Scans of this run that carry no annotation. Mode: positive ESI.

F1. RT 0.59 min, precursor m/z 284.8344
96.9214:19 100.9160:4 112.8954:100 114.8938:18 143.0153:5 157.0366:6 161.0284:6 163.0443:4 164.9191:7 170.8556:6 205.0561:7 241.0301:15 241.0788:4 259.0411:9

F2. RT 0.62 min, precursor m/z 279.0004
96.9218:100 98.9187:29 205.0677:9 277.0883:28

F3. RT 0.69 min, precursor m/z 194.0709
82.9982:30 101.0085:100 112.0372:25 113.0084:33 119.0188:86 127.0235:26 131.0188:49 133.0348:38 139.0238:61 143.0186:86 145.0347:28 157.0347:67 161.0289:44 175.0457:32

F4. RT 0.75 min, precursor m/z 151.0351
82.0140:39 86.9928:100 87.9938:21 96.9879:15 100.0237:34 105.0031:77 106.0039:14 107.0011:8 110.0083:54 118.0347:16 123.0136:30 128.0187:74 129.0214:15 146.0305:19

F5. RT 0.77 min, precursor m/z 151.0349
82.0144:30 86.9931:100 87.9940:14 88.9906:9 96.9880:13 100.0249:27 105.0033:72 110.0086:42 112.0057:8 118.0344:16 123.0137:19 128.0189:72 129.0196:8 146.0295:25

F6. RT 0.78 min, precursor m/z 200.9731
84.9593:14 98.9780:20 108.9621:29 116.9882:15 126.9724:36 131.0187:32 134.9987:22 144.9829:32 149.0284:15 153.0114:14 162.9928:100 163.9955:23 164.9910:24 190.9878:18

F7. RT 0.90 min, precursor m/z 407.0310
127.0236:52 145.0347:100 163.0445:54 167.0548:28 171.0134:22 185.0655:44 187.0449:23 189.0237:29 195.0498:38 201.0607:24 211.0449:24 213.0601:69 215.0157:41 239.0397:32

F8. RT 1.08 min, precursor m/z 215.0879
98.0452:36 114.0399:70 115.0411:9 116.0378:11 132.0507:100 133.0521:12 134.0479:9 142.0343:22 150.0611:72 151.0623:7 152.0588:8 160.0455:44 165.0489:8 178.0556:11

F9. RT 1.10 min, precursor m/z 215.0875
98.0448:33 114.0401:67 115.0410:9 129.0270:6 132.0503:100 133.0518:13 134.0486:14 142.0349:22 147.0372:11 150.0611:73 151.0623:10 152.0584:11 160.0451:37 178.0562:11

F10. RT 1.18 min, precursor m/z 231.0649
84.9603:100 102.9700:7 103.0533:5 130.0192:5 132.0525:4 133.0142:4 154.0780:5 158.0113:32 160.0412:5 176.0226:21 194.0290:4

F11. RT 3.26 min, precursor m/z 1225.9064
127.0370:4 145.0495:29 163.0598:51 289.0931:10 325.1125:100 326.1170:11 487.1625:17 488.1656:4 649.2119:5

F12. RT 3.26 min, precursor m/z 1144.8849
85.0284:6 127.0384:6 145.0495:33 163.0599:53 164.0655:4 289.0911:9 325.1130:100 326.1165:14 327.1189:4 487.1662:11 488.1682:4 649.2206:6

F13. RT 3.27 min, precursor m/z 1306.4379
85.0287:3 127.0386:5 145.0490:24 163.0599:44 164.0629:3 289.0916:7 325.1130:100 326.1164:14 327.1187:3 487.1661:19 488.1697:4 649.2195:10 811.2704:4

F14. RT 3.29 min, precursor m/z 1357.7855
127.0391:4 145.0496:25 163.0597:37 289.0908:7 325.1133:100 326.1169:12 487.1659:23 488.1692:4 649.2184:12 811.2715:4

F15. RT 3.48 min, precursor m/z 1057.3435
127.0388:7 145.0506:7 169.0497:8 187.0602:15 205.0707:100 206.0740:9 247.0827:3 367.1227:17 391.1237:6 409.1326:5

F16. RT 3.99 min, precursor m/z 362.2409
86.0974:5 195.0977:4 201.1250:18 342.9109:15 362.2408:100

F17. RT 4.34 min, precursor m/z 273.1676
271.1530:16 273.1663:100

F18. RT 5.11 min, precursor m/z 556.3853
236.1479:4 237.1564:5 303.2341:9 518.3433:7 519.3448:4 520.3547:4 536.3542:10 538.3742:100 539.3777:36 540.3779:9 554.3739:7 556.3844:40

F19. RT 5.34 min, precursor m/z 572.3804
236.1500:11 319.2259:7 418.2817:21 451.3068:100 452.3095:42 495.2970:54 496.2959:17 514.3378:32 515.3474:12 536.3603:15 537.3613:8 554.3678:89 555.3755:32 572.3775:7

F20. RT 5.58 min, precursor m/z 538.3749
144.0998:3 236.1488:12 237.1540:3 290.1568:4 433.2919:7 518.3464:41 519.3486:8 520.3632:100 521.3665:31 522.3705:10 524.3591:4 536.3549:13 538.3727:16

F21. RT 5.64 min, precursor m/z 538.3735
236.1486:9 518.3461:6 520.3629:100 521.3673:33 522.3700:9 536.3593:8 538.3734:18

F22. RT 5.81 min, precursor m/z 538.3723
144.1033:6 236.1486:13 290.1584:4 353.1694:3 518.3386:3 520.3636:82 521.3671:23 522.3776:100 523.3832:19 524.3835:3 536.3580:34 538.3720:40

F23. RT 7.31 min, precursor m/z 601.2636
198.9634:1 270.9859:5 288.9970:1 345.0242:2 601.2632:100

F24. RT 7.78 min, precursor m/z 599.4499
291.2299:1 311.2571:2 323.1945:16 324.1976:2 347.1995:4 348.2044:2 599.4493:100

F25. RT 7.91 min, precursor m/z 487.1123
371.1638:5 485.1122:100 485.2881:12 487.1098:23

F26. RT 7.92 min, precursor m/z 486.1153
226.9495:11 311.2596:13 371.1648:11 486.1119:100

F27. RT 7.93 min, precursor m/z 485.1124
223.0613:5 225.0439:6 313.2801:5 485.1105:100

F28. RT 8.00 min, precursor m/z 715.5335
715.5316:100

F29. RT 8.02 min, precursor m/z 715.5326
715.5325:100

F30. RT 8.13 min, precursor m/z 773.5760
184.0701:2 773.5757:100

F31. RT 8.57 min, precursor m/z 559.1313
184.8897:2 223.0610:1 224.0650:2 285.0061:1 287.0010:1 301.0609:2 355.0685:1 357.0680:2 377.2083:1 518.2897:1 556.4257:8 557.4299:3 559.1308:100

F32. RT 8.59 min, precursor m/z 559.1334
184.8897:6 346.7903:5 385.1736:3 513.2146:4 517.2952:3 556.4266:29 557.4261:7 559.1323:100

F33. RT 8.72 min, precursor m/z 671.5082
184.8913:2 557.1873:3 633.2064:3 669.3380:2 671.5068:100

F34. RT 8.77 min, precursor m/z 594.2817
184.8884:12 302.8035:10 431.1887:13 461.2357:18 462.2397:10 515.2278:8 531.2255:10 533.2554:100 534.2584:38 565.2801:10 590.2598:9 591.2491:51 592.2565:15 594.2773:85

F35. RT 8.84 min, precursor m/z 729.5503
184.8932:2 346.7883:2 729.5497:100

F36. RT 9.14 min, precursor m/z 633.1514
284.8127:1 299.0681:1 355.0710:2 357.0651:2 633.1508:100

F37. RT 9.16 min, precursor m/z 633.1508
80.9484:2 127.0409:2 145.0457:2 184.8863:2 347.0977:2 357.0664:3 631.4348:2 633.1486:100

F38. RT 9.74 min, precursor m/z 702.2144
149.0459:26 206.8952:23 207.0308:23 223.0614:54 266.9976:24 299.0611:82 355.0687:100 356.0644:31 359.0279:53 371.1113:28 372.0959:23

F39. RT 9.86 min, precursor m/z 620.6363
284.8137:5 289.9428:8 291.9391:6 331.9550:8 351.9603:7 393.9711:22 413.9765:14 415.9737:12 455.9887:19 475.9936:23 477.9892:35 540.0062:100 541.0122:10 558.0164:30

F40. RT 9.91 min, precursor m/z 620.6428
289.9423:6 290.9287:5 311.9511:4 331.9554:8 351.9616:9 393.9703:24 413.9771:10 415.9733:14 455.9863:17 475.9938:21 477.9892:36 540.0059:100 541.0090:9 558.0156:34

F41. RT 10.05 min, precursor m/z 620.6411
125.9919:5 289.9404:5 331.9527:8 353.9544:6 393.9709:20 413.9749:13 415.9737:12 455.9885:17 457.9865:7 475.9946:23 477.9891:35 540.0062:100 541.0078:8 558.0170:34

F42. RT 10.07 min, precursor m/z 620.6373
284.8145:7 289.9424:7 331.9548:11 351.9584:7 393.9715:17 413.9760:13 415.9713:11 455.9887:19 457.9818:8 475.9928:26 477.9898:36 540.0062:100 541.0069:11 558.0167:39

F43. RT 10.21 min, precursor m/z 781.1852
80.9478:1 184.8905:2 190.9023:1 206.8927:2 284.8116:6 285.8203:1 342.7744:5 344.7650:1 357.0682:3 358.0715:2 400.7314:1 781.1895:100

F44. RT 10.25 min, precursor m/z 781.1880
107.9671:1 284.8146:4 342.7719:5 344.7690:2 355.0711:2 356.0734:2 357.0727:2 781.1876:100

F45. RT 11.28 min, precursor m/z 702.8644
90.9772:7 158.9641:37 200.9517:8 226.9507:100 227.9522:5 294.9392:4 362.9248:13 430.9138:4

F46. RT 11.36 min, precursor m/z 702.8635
90.9763:4 158.9641:33 200.9533:6 226.9512:100 227.9538:6 228.9580:3 294.9369:8 362.9266:11 430.9177:7

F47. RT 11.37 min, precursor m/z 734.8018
90.9763:9 158.9638:27 200.9525:4 226.9512:100 227.9542:5 294.9404:8 362.9236:13 430.9161:6 691.5084:4

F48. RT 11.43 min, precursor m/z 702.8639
90.9767:11 158.9634:29 200.9502:3 216.9227:3 226.9507:100 227.9546:6 294.9401:5 362.9266:10

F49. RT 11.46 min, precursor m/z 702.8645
90.9763:6 158.9636:34 200.9537:3 226.9514:100 227.9542:6 228.9546:3 294.9379:8 362.9257:13 430.9147:5

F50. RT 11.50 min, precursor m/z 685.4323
158.9641:4 175.0357:1 200.9513:1 216.9224:3 226.9506:7 243.9435:1 685.4362:100

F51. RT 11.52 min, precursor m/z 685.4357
158.9645:1 175.0320:1 216.9230:1 226.9522:3 243.9391:1 683.6313:1 685.4360:100

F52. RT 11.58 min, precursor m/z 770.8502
90.9782:4 158.9640:14 200.9532:3 226.9513:100 227.9540:6 294.9397:7 362.9242:22 430.9118:11

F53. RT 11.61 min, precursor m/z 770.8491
90.9762:5 158.9637:19 226.9513:100 227.9550:5 294.9395:5 362.9252:21 430.9151:13

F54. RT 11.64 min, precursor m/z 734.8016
158.9641:20 226.9511:100 227.9557:5 294.9398:8 362.9258:13 430.9122:5 691.5065:4

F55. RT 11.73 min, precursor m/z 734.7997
90.9766:10 158.9633:30 226.9510:100 227.9555:4 294.9395:4 362.9258:15 430.9144:6

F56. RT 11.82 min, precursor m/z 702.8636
90.9766:7 158.9643:25 226.9513:100 227.9527:4 294.9389:5 362.9256:17 430.9154:5

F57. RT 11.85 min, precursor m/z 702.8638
90.9764:5 158.9637:26 226.9514:100 227.9562:5 294.9394:6 362.9245:13 430.9135:6

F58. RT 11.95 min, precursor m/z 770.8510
90.9768:7 158.9640:22 226.9516:100 227.9539:3 294.9382:8 362.9264:22 430.9139:12

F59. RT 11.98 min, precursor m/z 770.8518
90.9771:5 158.9637:17 226.9514:100 227.9547:4 294.9386:7 362.9268:24 430.9138:16

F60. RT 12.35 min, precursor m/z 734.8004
90.9772:7 158.9641:25 226.9512:100 294.9382:6 362.9263:15 430.9130:4 691.5089:3

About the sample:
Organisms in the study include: Ulva, Gracilaria, Asparagopsis, Halymenia
Instrument: maXis
Preparation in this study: 50% methanol/water extracts of dried seaweed; LC-MS/MS on a Bruker maXis qTOF.
Material: seaweed thallus
Extract: 50% methanol/water
Project: Macroalgae samples from Kona, HI
Keywords: seaweed, macroalgae
